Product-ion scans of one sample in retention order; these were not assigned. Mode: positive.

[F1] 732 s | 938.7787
#;Ion m/z;INTENSITY
1;221.125;1400
2;226.950;10000
3;277.150;1400
4;362.930;2844
5;377.284;1182
6;430.907;1378
7;514.854;1160
8;634.873;1729
9;702.868;1619
10;770.864;1182

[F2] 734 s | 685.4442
#;Ion m/z;INTENSITY
1;685.328;57
2;685.438;10000

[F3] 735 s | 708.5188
#;Ion m/z;INTENSITY
1;439.205;3357
2;440.205;1572
3;495.265;8267
4;496.271;4043
5;551.331;3740
6;552.339;2479
7;607.390;2137
8;663.453;5947
9;664.457;3367
10;708.510;10000

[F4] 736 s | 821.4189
#;Ion m/z;INTENSITY
1;148.995;652
2;161.113;1202
3;162.113;1329
4;163.123;1010
5;164.170;793
6;226.950;946
7;398.835;665
8;685.436;10000
9;686.442;3772
10;687.448;1087

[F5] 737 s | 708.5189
#;Ion m/z;INTENSITY
1;439.204;1826
2;495.265;10000
3;496.269;3042
4;551.327;4592
5;552.329;2473
6;607.389;1163
7;608.389;1032
8;663.451;7598
9;664.453;3220
10;708.513;8657

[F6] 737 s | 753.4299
#;Ion m/z;INTENSITY
1;685.435;10000
2;686.438;3938
3;687.439;1049
4;694.349;510
5;709.377;7700
6;710.383;3486
7;711.379;4312
8;712.382;2695
9;713.385;519
10;753.420;1675

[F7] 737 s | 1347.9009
#;Ion m/z;INTENSITY
1;685.436;10000
2;686.435;4792
3;687.439;768
4;688.446;497
5;1347.887;1068

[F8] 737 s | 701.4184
#;Ion m/z;INTENSITY
1;158.963;2379
2;160.967;760
3;226.951;4741
4;362.922;2913
5;430.912;4434
6;431.910;906
7;498.901;1829
8;566.895;1860
9;685.427;842
10;701.410;10000

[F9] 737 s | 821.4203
#;Ion m/z;INTENSITY
1;157.099;777
2;161.108;767
3;226.952;695
4;362.922;974
5;430.902;674
6;498.890;705
7;685.433;10000
8;686.438;3833
9;687.443;2114
10;819.553;653

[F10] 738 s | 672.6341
#;Ion m/z;INTENSITY
1;226.085;7163
2;226.947;10000
3;235.124;7911
4;336.938;7016
5;362.914;9853
6;430.913;9105
7;465.215;7016
8;645.048;7610
9;669.627;7610
10;670.014;7316

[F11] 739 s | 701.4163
#;Ion m/z;INTENSITY
1;158.963;3396
2;226.951;7866
3;262.175;1553
4;362.926;3521
5;430.914;7700
6;431.915;1118
7;498.903;1863
8;566.887;1842
9;634.878;1407
10;701.412;10000

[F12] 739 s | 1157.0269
#;Ion m/z;INTENSITY
1;158.961;731
2;226.949;1528
3;227.969;521
4;268.966;498
5;447.897;687
6;494.566;10000
7;495.568;4551
8;496.571;1273
9;498.899;3167
10;667.841;509

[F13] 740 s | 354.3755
#;Ion m/z;INTENSITY
1;139.144;920
2;216.921;704
3;240.142;724
4;268.302;704
5;338.384;783
6;354.371;10000

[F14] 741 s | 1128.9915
#;Ion m/z;INTENSITY
1;107.972;653
2;226.952;1346
3;362.931;1281
4;466.534;10000
5;467.537;3574
6;468.534;2040
7;470.429;613
8;498.903;707
9;672.648;1027
10;1128.982;2053

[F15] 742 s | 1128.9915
#;Ion m/z;INTENSITY
1;158.964;548
2;187.174;574
3;226.948;1748
4;227.117;612
5;243.938;561
6;352.888;548
7;430.901;548
8;466.533;10000
9;467.541;5244
10;1128.991;1008

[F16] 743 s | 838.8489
#;Ion m/z;INTENSITY
1;173.080;2357
2;226.951;10000
3;362.925;3223
4;430.910;3352
5;566.888;4456
6;685.433;1437
7;702.865;2615
8;770.847;1915
9;800.317;1271
10;838.844;1160

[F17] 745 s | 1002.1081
#;Ion m/z;INTENSITY
1;226.951;5171
2;303.361;1088
3;362.928;1088
4;467.540;1260
5;480.522;1412
6;494.566;10000
7;495.565;4790
8;522.596;3701
9;523.603;1794
10;524.605;1508

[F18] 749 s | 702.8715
#;Ion m/z;INTENSITY
1;158.964;4280
2;167.108;906
3;226.952;9146
4;227.954;1083
5;257.160;1048
6;362.926;3215
7;430.915;10000
8;431.914;995
9;498.907;2754
10;566.893;2664

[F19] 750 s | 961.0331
#;Ion m/z;INTENSITY
1;226.953;3816
2;349.982;1118
3;362.927;2172
4;373.348;1009
5;430.916;1272
6;454.500;1294
7;480.515;10000
8;481.516;2610
9;654.966;1031
10;702.870;1118

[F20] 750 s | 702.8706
#;Ion m/z;INTENSITY
1;158.964;1102
2;226.952;4622
3;294.941;1243
4;362.928;3062
5;430.916;10000
6;431.913;1048
7;498.900;1169
8;566.890;2075
9;567.896;618
10;634.883;1169

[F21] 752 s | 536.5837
#;Ion m/z;INTENSITY
1;143.092;586
2;209.133;563
3;226.949;1010
4;265.957;517
5;282.284;501
6;284.297;555
7;444.380;1865
8;445.378;740
9;533.844;764
10;536.581;10000

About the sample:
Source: Cyanobacteria
Instrument: maXis
Preparation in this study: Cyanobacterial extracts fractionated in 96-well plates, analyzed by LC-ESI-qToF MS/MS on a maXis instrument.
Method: LC-ESI-qToF MS/MS, maXis
Dataset: Cyanobacteria
Accession: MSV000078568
